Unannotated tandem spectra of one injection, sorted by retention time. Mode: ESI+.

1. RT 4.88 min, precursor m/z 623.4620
223.0505 ... 4
279.1110 ... 3
377.0926 ... 4
453.1236 ... 6
509.1868 ... 23
535.2371 ... 4
565.2477 ... 26
567.2524 ... 4
592.4529 ... 7
621.3121 ... 100

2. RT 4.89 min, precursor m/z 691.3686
71.0614 ... 4
301.1416 ... 15
413.2668 ... 50
453.1206 ... 5
509.1861 ... 18
511.1895 ... 5
535.2368 ... 4
565.2506 ... 21
567.2547 ... 10
591.3016 ... 3
592.4521 ... 6
621.3113 ... 100
623.3141 ... 61
623.5027 ... 16

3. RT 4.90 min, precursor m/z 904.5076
207.9981 ... 6
697.5215 ... 67
719.5016 ... 11
817.4747 ... 3
882.5312 ... 16
904.5120 ... 100

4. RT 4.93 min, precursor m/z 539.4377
149.0945 ... 3
174.1476 ... 4
191.1058 ... 5
252.1227 ... 5
325.3094 ... 17
458.4200 ... 100
522.4155 ... 18
539.4398 ... 13

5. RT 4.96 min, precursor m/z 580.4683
59.0623 ... 28
119.0829 ... 2
133.0633 ... 26
263.2379 ... 3
301.1422 ... 67
302.1439 ... 61
413.3050 ... 64
429.2869 ... 3
545.4807 ... 2
562.4654 ... 2
563.3863 ... 4
563.4874 ... 3
580.4706 ... 100

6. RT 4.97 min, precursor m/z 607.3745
59.0622 ... 16
133.0629 ... 4
263.2401 ... 3
301.1413 ... 40
302.1452 ... 42
413.3049 ... 46
549.3465 ... 5
580.2985 ... 9
580.4067 ... 27
580.4683 ... 86
607.3768 ... 100

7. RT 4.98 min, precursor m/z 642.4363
119.0832 ... 5
301.1409 ... 16
302.1453 ... 15
413.3016 ... 20
580.2855 ... 6
580.3964 ... 14
580.4714 ... 35
580.5219 ... 6
580.5512 ... 4
607.2855 ... 4
607.3817 ... 100
607.4847 ... 14
607.5325 ... 7
625.3253 ... 5
625.4156 ... 37
625.4701 ... 4

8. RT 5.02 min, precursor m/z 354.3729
59.0496 ... 2
87.0434 ... 2
149.0222 ... 8
203.1272 ... 2
205.0832 ... 2
279.0934 ... 3
284.2950 ... 10
301.1414 ... 62
313.1496 ... 8
313.2288 ... 3
337.2163 ... 19
354.3746 ... 100

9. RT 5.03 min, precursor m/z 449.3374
59.0626 ... 100
149.0222 ... 19
284.2917 ... 4
301.1422 ... 15
337.2241 ... 8
354.3737 ... 48
433.3322 ... 27
449.3392 ... 36

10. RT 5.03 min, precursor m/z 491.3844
59.0628 ... 70
149.0263 ... 4
301.1349 ... 5
301.1497 ... 5
337.2076 ... 4
337.2236 ... 3
354.2574 ... 4
354.3714 ... 49
414.2650 ... 17
431.4074 ... 4
433.3275 ... 33
449.3415 ... 57
449.3767 ... 4
455.3162 ... 82
456.3854 ... 6
478.3916 ... 100
491.3902 ... 46

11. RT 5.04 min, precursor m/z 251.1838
57.0373 ... 7
59.0519 ... 86
121.0296 ... 43
122.0635 ... 4
131.9643 ... 3
147.0953 ... 3
148.9864 ... 5
149.0231 ... 100
149.0600 ... 18
149.1342 ... 3
149.9714 ... 7
167.0445 ... 5
167.0956 ... 5
171.8895 ... 5
175.1301 ... 5
175.1398 ... 12
177.0568 ... 32
233.1109 ... 5
233.1254 ... 13
251.1862 ... 59

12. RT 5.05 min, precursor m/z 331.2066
59.0620 ... 6
91.0548 ... 13
92.0583 ... 9
139.0458 ... 4
149.0211 ... 75
149.0610 ... 8
150.0250 ... 23
158.0893 ... 4
176.9894 ... 5
177.0556 ... 7
205.0830 ... 15
205.1239 ... 12
206.0982 ... 5
219.1660 ... 7
251.0439 ... 6
251.0897 ... 4
251.1311 ... 8
251.1665 ... 9
251.1871 ... 36
262.9812 ... 5
314.1519 ... 33
331.2100 ... 100

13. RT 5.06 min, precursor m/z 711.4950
59.0628 ... 6
184.0734 ... 25
675.4269 ... 8
675.5460 ... 89
711.5005 ... 100

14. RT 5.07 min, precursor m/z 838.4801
339.2908 ... 25
385.2733 ... 18
675.5452 ... 35
711.4993 ... 100
803.5206 ... 4
821.5359 ... 7

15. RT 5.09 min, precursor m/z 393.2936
71.0888 ... 4
149.0210 ... 62
150.0255 ... 47
151.0265 ... 31
167.0331 ... 5
168.0336 ... 9
169.0384 ... 3
279.0955 ... 6
281.1703 ... 3
284.2965 ... 10
339.2834 ... 3
340.3553 ... 100
366.2637 ... 29
366.3707 ... 20
393.2932 ... 28

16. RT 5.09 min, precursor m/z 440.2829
149.0227 ... 80
150.0267 ... 51
151.0271 ... 35
167.0327 ... 10
168.0401 ... 9
257.1934 ... 5
270.2888 ... 3
279.0910 ... 8
280.1605 ... 4
281.1702 ... 4
284.2942 ... 6
340.2291 ... 5
340.3597 ... 100
366.2635 ... 29
366.3735 ... 30
393.2290 ... 7
393.2889 ... 29
393.3148 ... 8
393.3371 ... 15
393.3827 ... 5
423.4235 ... 7
440.2815 ... 17

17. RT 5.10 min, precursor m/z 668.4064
149.0227 ... 20
150.0261 ... 16
151.0271 ... 10
280.1683 ... 8
340.3589 ... 100
363.1584 ... 9
366.2640 ... 26
366.3735 ... 25
393.2880 ... 26
393.3081 ... 16
393.3400 ... 8
393.3802 ... 12
405.2751 ... 10
440.2729 ... 24
440.3293 ... 18
440.3939 ... 9
520.3561 ... 8
520.3925 ... 19
627.2910 ... 16
651.3606 ... 56
651.3981 ... 26
651.4422 ... 8

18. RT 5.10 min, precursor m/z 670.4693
119.0851 ... 71
135.0800 ... 16
239.2375 ... 19
307.1111 ... 13
340.3539 ... 65
366.2558 ... 16
366.3664 ... 13
385.2945 ... 41
393.2845 ... 13
393.3375 ... 17
423.4287 ... 14
440.2886 ... 24
440.3353 ... 9
501.3626 ... 22
519.3588 ... 47
520.3727 ... 10
520.4230 ... 14
520.4463 ... 13
651.3817 ... 98
651.4211 ... 11
653.4478 ... 100
668.5518 ... 17

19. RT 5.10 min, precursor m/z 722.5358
102.1279 ... 4
119.0869 ... 2
184.0724 ... 28
239.2347 ... 6
340.3542 ... 8
363.1671 ... 4
366.2668 ... 3
366.3750 ... 3
385.2933 ... 14
393.2873 ... 3
440.2923 ... 3
440.3258 ... 3
501.3559 ... 7
519.3693 ... 19
520.4536 ... 2
651.3661 ... 6
651.3968 ... 13
653.4461 ... 38
668.3607 ... 4
670.4836 ... 21
670.5471 ... 3
722.5314 ... 100

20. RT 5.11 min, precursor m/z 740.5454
184.0722 ... 26
340.3615 ... 3
366.3660 ... 3
385.2968 ... 6
501.3587 ... 4
519.3669 ... 8
651.3704 ... 7
653.4561 ... 19
668.4905 ... 4
670.4929 ... 9
670.5276 ... 3
722.4153 ... 14
722.5334 ... 100
740.5400 ... 7

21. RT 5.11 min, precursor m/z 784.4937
184.0726 ... 16
385.2923 ... 4
501.3460 ... 3
519.3625 ... 6
520.4177 ... 3
599.4957 ... 7
643.4711 ... 22
651.3788 ... 7
651.4007 ... 4
653.4436 ... 16
653.4857 ... 5
670.4665 ... 10
722.4286 ... 18
722.5287 ... 100
740.3882 ... 4
740.4495 ... 4
740.5038 ... 5
740.5590 ... 9
784.4899 ... 35

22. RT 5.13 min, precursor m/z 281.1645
121.0283 ... 6
122.0309 ... 7
149.0228 ... 63
150.0258 ... 90
151.0274 ... 100
205.0844 ... 3
207.0912 ... 11
281.1638 ... 5

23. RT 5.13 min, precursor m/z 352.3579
74.0981 ... 14
121.0240 ... 3
149.0220 ... 43
150.0257 ... 59
151.0276 ... 76
205.0821 ... 3
206.0932 ... 3
207.0931 ... 10
281.1629 ... 6
281.1959 ... 3
352.3586 ... 100

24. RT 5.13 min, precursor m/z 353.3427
69.0713 ... 35
74.0950 ... 6
75.1044 ... 4
127.0954 ... 6
149.0232 ... 50
150.0269 ... 81
151.0266 ... 100
157.0716 ... 7
169.0388 ... 8
193.0787 ... 4
205.0846 ... 5
206.0874 ... 9
207.0921 ... 21
209.0652 ... 7
221.1409 ... 6
281.1661 ... 15
281.1957 ... 5
285.2780 ... 8
291.2168 ... 5
299.0722 ... 5
335.3028 ... 5
351.2518 ... 4

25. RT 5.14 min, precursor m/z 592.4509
149.0227 ... 33
165.0299 ... 1
167.0323 ... 4
279.1589 ... 4
352.3612 ... 1
353.3541 ... 2
391.2844 ... 17
417.1612 ... 9
487.2190 ... 1
487.2491 ... 4
487.3550 ... 1
592.4535 ... 100

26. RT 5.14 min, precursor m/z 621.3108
149.0238 ... 5
223.0530 ... 4
335.1797 ... 4
391.2856 ... 9
417.1574 ... 3
453.1226 ... 4
509.1850 ... 16
565.2455 ... 10
592.4527 ... 100
621.3128 ... 51

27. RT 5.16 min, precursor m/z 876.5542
184.0731 ... 23
599.5057 ... 19
852.5591 ... 71
859.5373 ... 4
876.5580 ... 100

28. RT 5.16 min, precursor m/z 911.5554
623.5049 ... 100
724.5386 ... 6
725.5402 ... 6
726.5453 ... 25
852.5493 ... 8
853.5607 ... 23
876.5563 ... 18
883.5339 ... 14
900.5583 ... 17
911.5580 ... 53

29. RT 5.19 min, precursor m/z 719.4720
184.0724 ... 19
185.0754 ... 6
219.1736 ... 14
702.4449 ... 10
703.5647 ... 100
719.4707 ... 11

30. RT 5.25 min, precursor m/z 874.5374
597.4891 ... 1
599.5045 ... 2
669.4905 ... 1
691.4720 ... 13
815.4649 ... 11
857.5309 ... 1
871.7488 ... 1
874.5419 ... 100

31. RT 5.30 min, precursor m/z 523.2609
59.0623 ... 4
107.0508 ... 7
131.0506 ... 4
131.0833 ... 12
133.0657 ... 5
144.0570 ... 6
149.0219 ... 4
159.0185 ... 17
159.0789 ... 100
215.0791 ... 15
251.1859 ... 6
253.1198 ... 11
261.1122 ... 6
279.0853 ... 5
337.2109 ... 21
523.2607 ... 94

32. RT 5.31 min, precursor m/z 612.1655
59.0626 ... 4
131.0842 ... 9
133.0629 ... 3
144.0613 ... 4
159.0199 ... 9
159.0800 ... 57
215.0835 ... 13
223.0623 ... 9
253.1242 ... 8
281.0462 ... 3
297.0804 ... 21
299.0621 ... 24
337.2134 ... 13
337.3388 ... 4
355.0706 ... 23
371.0978 ... 5
373.0777 ... 6
523.2642 ... 100
523.3804 ... 7
523.4402 ... 5
595.1744 ... 4

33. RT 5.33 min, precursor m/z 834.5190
184.0730 ... 14
599.5101 ... 3
649.5197 ... 66
693.4877 ... 22
778.5352 ... 7
784.5172 ... 4
822.5057 ... 21
828.5574 ... 88
834.5232 ... 100

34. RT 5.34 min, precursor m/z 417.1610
301.1405 ... 100
340.3565 ... 74
417.1613 ... 16

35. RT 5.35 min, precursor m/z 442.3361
147.1165 ... 5
175.1350 ... 3
301.1393 ... 100
340.3573 ... 78
368.3264 ... 3
400.3490 ... 5
417.1628 ... 27
417.2321 ... 3
417.2939 ... 3
425.3057 ... 9
425.4063 ... 3

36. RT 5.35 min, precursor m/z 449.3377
59.0627 ... 100
149.0228 ... 25
289.1795 ... 3
301.1420 ... 18
307.1878 ... 4
340.3561 ... 15
417.1594 ... 7
425.3148 ... 4
447.3500 ... 28
449.3409 ... 31

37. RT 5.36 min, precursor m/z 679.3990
59.0625 ... 7
119.0858 ... 9
385.2954 ... 4
519.3693 ... 4
621.3469 ... 5
653.4437 ... 100
670.4686 ... 30

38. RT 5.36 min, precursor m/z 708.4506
88.1128 ... 8
519.3681 ... 4
621.3452 ... 8
653.4435 ... 77
670.4707 ... 24
679.3784 ... 100

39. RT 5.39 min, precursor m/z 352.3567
59.0517 ... 2
74.0991 ... 12
86.0992 ... 2
149.0217 ... 42
156.1355 ... 2
205.0863 ... 7
313.1337 ... 2
313.1518 ... 3
313.1722 ... 1
313.2032 ... 2
313.2534 ... 2
335.2161 ... 3
352.3569 ... 100

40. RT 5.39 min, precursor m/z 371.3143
59.0626 ... 14
129.0527 ... 3
149.0233 ... 6
205.0840 ... 3
279.0979 ... 5
349.3459 ... 6
352.2286 ... 3
352.3149 ... 4
352.3601 ... 100
366.2640 ... 28
366.3747 ... 23

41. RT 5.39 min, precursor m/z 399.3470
59.0626 ... 4
129.0565 ... 3
199.0777 ... 8
313.1458 ... 4
352.0829 ... 3
352.2340 ... 13
352.3574 ... 100
354.3441 ... 5
366.1635 ... 5
366.2628 ... 20
366.3773 ... 16
371.2667 ... 5

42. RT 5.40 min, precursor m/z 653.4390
119.0858 ... 25
339.2892 ... 8
352.3556 ... 15
366.2651 ... 3
524.4725 ... 4
625.5209 ... 100
653.4356 ... 26

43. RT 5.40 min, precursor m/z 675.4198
339.2893 ... 9
352.3621 ... 11
366.2626 ... 3
524.4718 ... 4
625.5155 ... 100
653.4395 ... 36
675.4241 ... 28

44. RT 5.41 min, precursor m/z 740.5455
184.0731 ... 31
689.5583 ... 32
728.5251 ... 100
740.5478 ... 12

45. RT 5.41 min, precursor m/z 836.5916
184.0737 ... 21
651.5303 ... 9
689.5610 ... 3
728.5216 ... 13
778.5375 ... 13
804.5571 ... 100

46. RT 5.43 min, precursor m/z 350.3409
149.0231 ... 100
150.0260 ... 31
151.0284 ... 44
206.0904 ... 3
207.0858 ... 4
279.1622 ... 3
281.1632 ... 5
350.3422 ... 22

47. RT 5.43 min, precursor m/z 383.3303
59.0607 ... 3
81.0706 ... 5
149.0230 ... 89
150.0261 ... 33
151.0273 ... 35
205.0907 ... 5
206.0845 ... 4
207.0889 ... 7
281.1705 ... 12
301.1406 ... 25
350.2356 ... 7
350.3441 ... 53
383.3325 ... 100

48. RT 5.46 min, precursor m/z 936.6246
184.0725 ... 9
717.4888 ... 4
841.4819 ... 3
878.5690 ... 100
900.5557 ... 11
932.5466 ... 4
936.6240 ... 33

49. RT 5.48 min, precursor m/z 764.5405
184.0733 ... 31
575.5032 ... 13
692.5217 ... 4
704.5179 ... 13
730.5396 ... 100
764.5416 ... 3

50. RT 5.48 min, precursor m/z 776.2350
184.0715 ... 3
223.0626 ... 6
281.0519 ... 3
285.0068 ... 4
297.0813 ... 7
299.0615 ... 13
355.0702 ... 32
359.0280 ... 10
371.1014 ... 42
389.1117 ... 3
429.0905 ... 15
445.1202 ... 22
503.1031 ... 14
519.1398 ... 6
575.5035 ... 22
599.5032 ... 5
704.5266 ... 9
730.5396 ... 86
741.1914 ... 19
764.5438 ... 5
771.5180 ... 4
776.2322 ... 100

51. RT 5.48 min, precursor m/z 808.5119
184.0727 ... 5
223.0640 ... 8
285.0100 ... 9
297.0854 ... 7
299.0625 ... 19
355.0706 ... 46
359.0316 ... 20
371.0985 ... 45
429.0917 ... 23
445.1202 ... 24
503.1068 ... 14
519.1403 ... 6
575.5051 ... 14
599.5066 ... 4
623.5049 ... 15
704.5241 ... 6
730.5386 ... 64
741.2051 ... 13
764.5600 ... 4
776.2333 ... 100
776.5328 ... 7
790.5402 ... 5

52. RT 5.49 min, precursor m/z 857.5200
184.0723 ... 20
623.5004 ... 15
649.5142 ... 5
730.5497 ... 3
776.2279 ... 7
808.4940 ... 3
808.5613 ... 4
826.5349 ... 9
838.5405 ... 6
854.5710 ... 100

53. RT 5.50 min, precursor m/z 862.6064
184.0720 ... 8
623.5029 ... 16
624.5199 ... 3
653.5442 ... 3
675.5325 ... 100
677.5366 ... 9
730.5441 ... 3
776.2310 ... 6
804.5509 ... 39
826.5468 ... 5
838.5444 ... 7
854.5672 ... 79
857.5198 ... 7
860.5385 ... 80
862.6169 ... 6

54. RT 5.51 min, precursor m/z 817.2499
59.0627 ... 22
179.1061 ... 37
184.0719 ... 19
219.1742 ... 100
220.1758 ... 26
233.1911 ... 12
234.1931 ... 9
318.1923 ... 6
470.2315 ... 15
576.2770 ... 4
582.3662 ... 6
626.5328 ... 13
627.5162 ... 5
627.5414 ... 6
628.5272 ... 23
632.3436 ... 7
730.5435 ... 14
754.5011 ... 6
782.5003 ... 10
800.5121 ... 22
800.5490 ... 11
817.2522 ... 74

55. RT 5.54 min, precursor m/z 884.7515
184.0731 ... 9
185.0749 ... 3
699.5352 ... 100
880.5778 ... 54

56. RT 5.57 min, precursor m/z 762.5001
184.0735 ... 7
337.2741 ... 3
577.5142 ... 3
595.4714 ... 58
621.4860 ... 71
704.5253 ... 11
736.4904 ... 61
762.5085 ... 100

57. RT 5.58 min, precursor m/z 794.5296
184.0732 ... 4
387.2841 ... 3
595.4705 ... 7
609.5245 ... 64
621.4885 ... 48
704.5231 ... 8
736.4926 ... 8
762.5083 ... 63
794.5344 ... 100

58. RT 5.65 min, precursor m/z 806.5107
184.0732 ... 46
185.0757 ... 4
756.5553 ... 100

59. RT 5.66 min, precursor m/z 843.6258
59.0629 ... 12
184.0726 ... 32
830.5702 ... 100

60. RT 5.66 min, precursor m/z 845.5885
830.5689 ... 22
843.5845 ... 100
845.5870 ... 15

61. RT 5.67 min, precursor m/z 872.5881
184.0728 ... 17
695.5044 ... 5
806.5605 ... 4
854.5717 ... 100
864.5612 ... 7
872.5833 ... 60

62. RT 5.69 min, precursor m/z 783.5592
184.0729 ... 37
185.0755 ... 8
186.0768 ... 4
589.5197 ... 6
649.5163 ... 9
700.5839 ... 7
717.5913 ... 26
718.5229 ... 11
718.5913 ... 100
778.5371 ... 55
778.6405 ... 3
783.5652 ... 100

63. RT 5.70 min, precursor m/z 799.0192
184.0731 ... 16
185.0785 ... 3
186.0780 ... 3
219.1748 ... 94
589.5175 ... 3
599.5060 ... 9
717.5913 ... 12
718.5333 ... 9
718.5941 ... 40
778.5370 ... 17
778.5786 ... 4
783.5606 ... 100
784.5610 ... 86

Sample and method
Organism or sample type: Mus musculus
Sex: female
Material: retinal tissue
Time: 1 year old
Method: QTOF positive mode
Project: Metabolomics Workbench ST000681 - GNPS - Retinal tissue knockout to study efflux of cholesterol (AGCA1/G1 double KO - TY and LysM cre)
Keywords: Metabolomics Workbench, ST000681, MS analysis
